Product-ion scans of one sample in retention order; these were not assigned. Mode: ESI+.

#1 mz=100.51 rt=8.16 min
100.0760 : 100 / 100.1124 : 10 / 100.9572 : 1

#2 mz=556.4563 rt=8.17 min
209.1171 : 100 / 167.1066 : 49 / 191.1065 : 37 / 149.0959 : 19 / 101.0602 : 17
163.1116 : 16 / 129.0545 : 11 / 181.1223 : 9 / 227.1276 : 7 / 145.1010 : 6
121.1012 : 6 / 107.0857 : 5 / 173.0961 : 5 / 109.1015 : 5 / 139.0750 : 5
521.4170 : 5 / 197.1164 : 4 / 119.0858 : 4 / 179.1064 : 4 / 135.1170 : 3
125.0598 : 3 / 131.0856 : 3

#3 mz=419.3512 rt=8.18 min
149.0232 : 100 / 153.0545 : 84 / 383.1853 : 4 / 141.0549 : 3 / 193.9708 : 2
259.0865 : 2

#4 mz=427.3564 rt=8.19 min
409.3460 : 100 / 427.3559 : 85 / 173.0960 : 57 / 151.0751 : 38 / 109.1012 : 32
123.1167 : 28 / 145.1007 : 27 / 123.0804 : 24 / 147.1163 : 23 / 135.1167 : 22
269.1888 : 21 / 175.1114 : 20 / 137.1324 : 20 / 121.1012 : 19 / 139.0751 : 18
133.1012 : 18 / 111.1172 : 16 / 159.1164 : 16 / 227.1423 : 16 / 107.0859 : 15
241.1943 : 15 / 187.1113 : 14

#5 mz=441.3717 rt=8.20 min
441.3715 : 100 / 109.1014 : 60 / 121.1013 : 49 / 123.1169 : 48 / 107.0857 : 34
135.1167 : 33 / 245.2264 : 31 / 133.1012 : 30 / 137.1324 : 30 / 271.2410 : 29
149.1324 : 29 / 161.1322 : 24 / 257.2255 : 22 / 119.0855 : 21 / 189.1635 : 21
256.2132 : 20 / 175.1482 : 20 / 303.2319 : 19 / 231.2105 : 18 / 147.1166 : 16
163.1479 : 15 / 255.2104 : 14

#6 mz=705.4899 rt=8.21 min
705.4908 : 100 / 184.0732 : 93 / 517.3853 : 13 / 533.3753 : 12 / 421.2173 : 11
211.0938 : 3 / 495.4041 : 3 / 124.9998 : 3 / 109.1019 : 2 / 358.2378 : 2

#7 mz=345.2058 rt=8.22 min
327.1948 : 100 / 243.1376 : 78 / 261.1479 : 68 / 345.2041 : 53 / 201.1274 : 36
289.1433 : 34 / 309.1854 : 32 / 271.1324 : 24 / 299.2000 : 14 / 275.1254 : 14
149.1321 : 14 / 219.1371 : 14 / 205.0853 : 13 / 173.1325 : 8 / 285.1486 : 8
191.1431 : 7 / 277.1441 : 7 / 257.1170 : 7 / 191.0699 : 6 / 259.1329 : 6
201.0902 : 6 / 209.0803 : 5

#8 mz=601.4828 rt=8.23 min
321.2395 : 100 / 317.1711 : 47 / 303.2284 : 13 / 133.1018 : 3 / 380.3398 : 3
119.0870 : 3 / 166.1702 : 3 / 119.9925 : 2

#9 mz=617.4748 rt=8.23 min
195.0990 : 100 / 221.1142 : 51 / 207.0993 : 49 / 319.2256 : 41 / 333.1666 : 40
335.2188 : 37 / 333.2011 : 19 / 337.2356 : 14 / 445.3463 : 13 / 321.2398 : 11
133.0849 : 8 / 452.0480 : 7 / 146.8197 : 7 / 258.8591 : 7 / 253.1221 : 7

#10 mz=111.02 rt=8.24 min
106.0152 : 100 / 102.9568 : 96

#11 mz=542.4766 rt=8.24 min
169.1222 : 100 / 279.2315 : 96 / 109.1014 : 39 / 123.1169 : 30 / 127.1119 : 28
227.1997 : 18 / 135.1165 : 17 / 153.1272 : 14 / 261.2208 : 14 / 137.1325 : 10
107.0855 : 9 / 209.1528 : 7 / 121.1010 : 5 / 147.1168 : 4 / 243.2115 : 4
173.1319 : 4 / 335.0783 : 3 / 133.1011 : 3 / 149.1321 : 3 / 183.1376 : 3
228.2038 : 3 / 223.1698 : 3

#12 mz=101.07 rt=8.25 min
101.0713 : 100 / 101.0792 : 22 / 101.1077 : 8 / 101.0348 : 8 / 101.1156 : 2

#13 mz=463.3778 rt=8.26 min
177.0909 : 100 / 445.3679 : 35 / 165.0907 : 23 / 139.0754 : 23 / 417.3723 : 20
403.3562 : 16 / 179.0701 : 11 / 399.3621 : 10 / 137.0598 : 8 / 165.0539 : 8
111.1171 : 6 / 121.1006 : 6 / 109.1010 : 6 / 417.1898 : 6 / 151.0755 : 6
401.7592 : 6 / 193.0854 : 6 / 149.1325 : 5 / 165.8162 : 5 / 149.0584 : 5
142.8740 : 5 / 393.1132 : 5

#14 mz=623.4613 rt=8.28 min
623.4570 : 100 / 211.0940 : 80 / 395.3658 : 12 / 173.1317 : 3 / 145.1005 : 3
193.9810 : 2 / 280.9698 : 2 / 137.0952 : 2 / 133.0999 : 2

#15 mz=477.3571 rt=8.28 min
163.0752 : 100 / 297.2784 : 61 / 105.0338 : 56 / 311.2934 : 21 / 149.0593 : 16
253.0417 : 11 / 309.1046 : 10 / 109.1015 : 7 / 348.1805 : 3 / 297.3102 : 2

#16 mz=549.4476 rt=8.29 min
549.4521 : 100 / 199.1691 : 24 / 321.2394 : 23 / 200.1729 : 14 / 320.2289 : 4
185.1532 : 2 / 123.1170 : 1 / 452.0305 : 1 / 411.3011 : 1 / 491.4945 : 1
431.1226 : 1 / 129.0687 : 1

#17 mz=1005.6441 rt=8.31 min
407.1799 : 100 / 408.1834 : 51 / 269.0391 : 16 / 644.4312 : 4 / 643.4291 : 4
389.1664 : 3

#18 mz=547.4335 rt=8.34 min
547.4326 : 100 / 319.2236 : 56 / 235.1304 : 12 / 133.0860 : 7 / 227.2000 : 3
319.2584 : 3 / 291.1924 : 3 / 263.1617 : 2 / 432.3459 : 2 / 449.0717 : 2
177.1112 : 2 / 280.3397 : 2 / 475.8156 : 2 / 407.1806 : 2 / 208.8560 : 2
143.0114 : 2 / 192.1877 : 2 / 167.0762 : 2

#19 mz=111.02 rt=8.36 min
102.9566 : 100

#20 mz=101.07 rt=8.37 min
101.0713 : 100 / 101.0348 : 32 / 101.1076 : 27 / 101.0792 : 15

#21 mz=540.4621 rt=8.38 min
193.1222 : 100 / 175.1116 : 76 / 133.1012 : 62 / 101.0600 : 55 / 211.1328 : 43
113.0599 : 39 / 129.0547 : 25 / 147.1164 : 24 / 157.1009 : 19 / 165.1269 : 16
105.0703 : 16 / 151.1116 : 14 / 119.0858 : 9 / 227.2004 : 5 / 125.0595 : 4
107.0857 : 4 / 499.2699 : 4 / 111.0807 : 4 / 149.0956 : 4 / 121.1005 : 3
494.9346 : 3 / 119.0495 : 3

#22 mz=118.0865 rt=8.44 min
118.0864 : 100 / 100.1124 : 13

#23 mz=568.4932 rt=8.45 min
151.0751 : 100 / 277.2157 : 74 / 295.2259 : 57 / 163.1112 : 35 / 119.0857 : 33
109.1014 : 33 / 145.1008 : 29 / 109.0649 : 29 / 121.1013 : 18 / 125.0964 : 18
133.0860 : 16 / 147.1166 : 16 / 161.1320 : 14 / 107.0857 : 12 / 135.1168 : 12
123.1165 : 11 / 259.2021 : 11 / 221.1537 : 11 / 133.1015 : 10 / 139.1114 : 10
127.1120 : 9 / 151.1115 : 9

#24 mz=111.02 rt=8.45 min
102.9563 : 100

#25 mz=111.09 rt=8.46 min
111.0918 : 100 / 110.0715 : 4 / 111.0674 : 3 / 111.0567 : 2 / 111.0441 : 1

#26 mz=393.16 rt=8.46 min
255.0237 : 100 / 393.1643 : 92 / 149.0232 : 13 / 150.0266 : 11 / 375.1536 : 9
227.0293 : 7 / 324.0928 : 7 / 151.0286 : 4 / 291.0602 : 4

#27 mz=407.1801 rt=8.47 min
269.0392 : 100 / 407.1799 : 98 / 389.1688 : 10 / 203.1799 : 7 / 241.0444 : 7
338.1093 : 5 / 109.1013 : 4 / 123.1170 : 3 / 147.1164 : 3 / 305.0748 : 3
159.0393 : 3 / 255.2103 : 2 / 133.1007 : 2 / 269.2255 : 2 / 161.1325 : 2
191.1798 : 2

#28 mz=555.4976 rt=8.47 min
245.2261 : 100 / 141.1272 : 85 / 123.1169 : 74 / 111.1170 : 69 / 109.1014 : 69
263.2368 : 63 / 147.1165 : 51 / 161.1324 : 46 / 133.1010 : 43 / 175.1476 : 36
151.1112 : 35 / 107.0859 : 34 / 179.1435 : 33 / 119.0856 : 33 / 165.1273 : 33
163.1476 : 32 / 121.1014 : 32 / 135.1165 : 27 / 253.2524 : 27 / 149.1329 : 25
105.0703 : 24 / 137.0957 : 23

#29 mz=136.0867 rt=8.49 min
136.0867 : 100 / 109.0762 : 26 / 119.0603 : 7 / 107.0606 : 2 / 121.0648 : 1

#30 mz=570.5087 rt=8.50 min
169.1221 : 100 / 279.2315 : 100 / 109.1014 : 35 / 127.1118 : 30 / 123.1169 : 28
135.1168 : 15 / 261.2208 : 11 / 153.1272 : 11 / 137.1324 : 7 / 209.1535 : 6
243.2105 : 5 / 121.1012 : 5 / 173.1329 : 5 / 195.1375 : 4 / 147.1166 : 4
107.0859 : 4 / 119.0856 : 4 / 155.1431 : 4 / 179.1426 : 3 / 251.2372 : 3
137.0961 : 3 / 133.1008 : 3

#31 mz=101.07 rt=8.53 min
101.0714 : 100 / 101.0349 : 48 / 101.1077 : 33 / 101.0792 : 15

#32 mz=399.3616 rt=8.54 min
399.3603 : 100 / 109.0651 : 93 / 381.3514 : 47 / 177.1272 : 30 / 163.1477 : 26
303.3044 : 25 / 109.1014 : 20 / 149.1321 : 18 / 123.0805 : 17 / 121.1013 : 15
241.1942 : 14 / 177.1635 : 13 / 135.1166 : 13 / 123.1168 : 12 / 147.1166 : 11
159.1167 : 11 / 191.1789 : 11 / 107.0858 : 11 / 255.2102 : 10 / 111.1172 : 9
205.1954 : 8 / 163.1117 : 8

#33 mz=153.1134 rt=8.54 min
112.0871 : 100 / 153.1133 : 95 / 136.0869 : 32 / 110.0715 : 26 / 111.0919 : 25
111.0797 : 11 / 117.9596 : 4 / 126.1025 : 3 / 109.0765 : 3 / 135.1165 : 3
109.1012 : 3

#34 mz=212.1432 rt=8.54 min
212.1428 : 100 / 181.1010 : 31 / 120.0808 : 24 / 197.1326 : 5 / 171.0984 : 4

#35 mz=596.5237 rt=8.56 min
183.1379 : 100 / 279.2316 : 70 / 251.2367 : 30 / 153.1273 : 18 / 141.1272 : 17
135.1169 : 15 / 261.2206 : 15 / 109.1014 : 15 / 243.2104 : 11 / 123.1168 : 10
169.1585 : 10 / 233.2258 : 10 / 121.1012 : 8 / 169.1221 : 7 / 137.1327 : 5
107.0858 : 5 / 161.1320 : 3 / 173.1325 : 3 / 139.1117 : 2 / 125.0960 : 2
181.1225 : 2 / 149.1335 : 2

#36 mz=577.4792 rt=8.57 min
577.4791 : 100 / 227.2003 : 70 / 228.2037 : 50 / 321.2391 : 33 / 320.2256 : 4
195.0987 : 2 / 319.2243 : 1

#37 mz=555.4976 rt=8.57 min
245.2262 : 100 / 109.1015 : 90 / 155.1428 : 69 / 111.1172 : 61 / 133.1014 : 60
161.1320 : 45 / 147.1167 : 45 / 263.2370 : 41 / 123.1167 : 38 / 121.1012 : 34
107.0856 : 33 / 137.1326 : 31 / 179.1421 : 31 / 175.1471 : 29 / 119.0858 : 27
281.2478 : 27 / 135.1169 : 26 / 163.1478 : 26 / 149.1322 : 26 / 165.1276 : 25
137.0962 : 24 / 155.1065 : 24

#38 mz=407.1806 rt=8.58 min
407.1799 : 100 / 269.0392 : 99 / 389.1692 : 10 / 203.1796 : 6 / 241.0444 : 6
338.1097 : 5 / 305.0750 : 4 / 147.1166 : 4 / 109.1014 : 3

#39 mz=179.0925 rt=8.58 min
137.0821 : 100 / 179.0926 : 20 / 136.0870 : 6 / 138.1024 : 5 / 162.1025 : 5
110.0715 : 4 / 120.0558 : 4

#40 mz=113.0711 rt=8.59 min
113.1075 : 100 / 113.0713 : 78 / 113.0904 : 73 / 113.0598 : 14 / 113.0838 : 13

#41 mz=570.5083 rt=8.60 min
233.2257 : 100 / 279.2315 : 61 / 243.2105 : 53 / 261.2210 : 52 / 135.1168 : 41
121.1014 : 39 / 109.1014 : 23 / 183.1381 : 22 / 149.1323 : 19 / 107.0858 : 19
167.1428 : 19 / 123.1169 : 17 / 137.1323 : 16 / 133.0859 : 14 / 163.1477 : 8
151.1480 : 7 / 251.2357 : 7 / 177.1627 : 6 / 175.0960 : 5 / 139.0750 : 5
133.1014 : 5 / 297.2395 : 4

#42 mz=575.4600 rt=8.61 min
575.4668 : 100 / 319.2237 : 73 / 255.2319 : 18 / 291.1932 : 7 / 507.5383 : 2
293.2995 : 2 / 133.0860 : 2 / 413.3333 : 2 / 185.8820 : 2 / 196.1268 : 2
213.9220 : 2 / 154.0204 : 2

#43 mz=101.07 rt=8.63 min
101.0713 : 100 / 101.0349 : 58 / 101.1077 : 41 / 101.0793 : 14

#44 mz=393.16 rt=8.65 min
255.0234 : 100 / 393.1640 : 98 / 150.0266 : 23 / 149.0233 : 21 / 151.0282 : 12
375.1540 : 11 / 324.0930 : 7 / 291.0586 : 3 / 227.0290 : 3

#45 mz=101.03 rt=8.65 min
101.0713 : 100 / 101.0349 : 70 / 101.1076 : 35

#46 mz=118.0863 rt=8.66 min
118.0863 : 100 / 100.1123 : 25

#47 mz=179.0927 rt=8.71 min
137.0821 : 100 / 179.0926 : 21 / 138.1028 : 7 / 162.1025 : 5 / 136.0871 : 4
110.0715 : 3 / 120.0558 : 3

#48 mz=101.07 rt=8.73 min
101.0713 : 100 / 101.0349 : 73 / 101.1077 : 52 / 101.0793 : 20

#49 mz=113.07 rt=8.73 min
113.1075 : 100 / 113.0904 : 73 / 113.0713 : 54 / 113.0836 : 13 / 113.0600 : 11

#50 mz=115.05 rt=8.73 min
115.0503 : 100 / 105.1099 : 6

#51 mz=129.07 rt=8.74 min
112.0952 : 100 / 111.0921 : 10 / 111.0806 : 6 / 129.0661 : 2

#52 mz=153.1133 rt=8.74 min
112.0872 : 100 / 153.1133 : 74 / 136.0868 : 30 / 111.0919 : 23 / 110.0715 : 15
111.0799 : 8 / 117.9597 : 7 / 101.0121 : 4 / 109.0765 : 3 / 126.1027 : 3
107.0859 : 3 / 135.9703 : 3 / 111.0664 : 2 / 140.9754 : 2

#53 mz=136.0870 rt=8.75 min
136.0868 : 100 / 109.0763 : 28 / 119.0606 : 9 / 107.0607 : 2 / 109.0107 : 1
108.0556 : 1 / 121.0885 : 1

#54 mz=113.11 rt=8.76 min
113.1074 : 100 / 113.0905 : 78 / 113.0713 : 56 / 113.0836 : 16 / 113.0599 : 11

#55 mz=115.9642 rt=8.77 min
116.1435 : 100 / 116.0709 : 52 / 116.1072 : 34 / 115.9645 : 6

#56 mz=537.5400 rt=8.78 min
282.2786 : 100 / 281.2948 : 19 / 299.3050 : 14 / 299.0611 : 2

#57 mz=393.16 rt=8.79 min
255.0234 : 100 / 393.1641 : 96 / 149.0232 : 20 / 150.0267 : 19 / 151.0278 : 10
375.1537 : 10 / 324.0944 : 8 / 227.0291 : 3 / 289.0816 : 2

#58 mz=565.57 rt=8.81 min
310.3098 : 100 / 282.2786 : 99 / 309.3256 : 21 / 281.2945 : 18 / 299.3058 : 13
327.3357 : 13

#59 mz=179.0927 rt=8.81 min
137.0821 : 100 / 179.0927 : 21 / 138.1027 : 7 / 162.1021 : 5 / 136.0871 : 5
120.0555 : 4 / 110.0716 : 3 / 161.0822 : 3 / 121.0764 : 3

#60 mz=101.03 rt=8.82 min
101.0713 : 100 / 101.0349 : 71 / 101.1077 : 47 / 101.0792 : 19

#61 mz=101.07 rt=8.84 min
101.0714 : 100 / 101.0349 : 63 / 101.1076 : 42 / 101.0793 : 16

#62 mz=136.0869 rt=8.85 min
136.0868 : 100 / 109.0762 : 30 / 119.0605 : 8 / 121.0637 : 1 / 107.0611 : 1
109.0108 : 1

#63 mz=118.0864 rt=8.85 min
118.0864 : 100 / 100.1123 : 23

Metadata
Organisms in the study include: Homo sapiens, Felis catus
Mass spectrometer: qExactive
Study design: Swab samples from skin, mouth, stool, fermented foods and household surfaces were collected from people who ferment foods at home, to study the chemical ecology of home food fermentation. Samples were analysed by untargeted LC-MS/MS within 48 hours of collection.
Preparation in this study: Swabs extracted 2 h in 70% methanol, dried, redissolved in methanol; Vanquish UHPLC C18 Kinetex column, water/acetonitrile with 0.1% formic acid gradient, QExactive positive mode data-dependent MS/MS.
Method: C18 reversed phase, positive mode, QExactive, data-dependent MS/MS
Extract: 70% methanol swab extract
Dataset: Fermentation Festival Samples GNPS
Tags: Fermentation
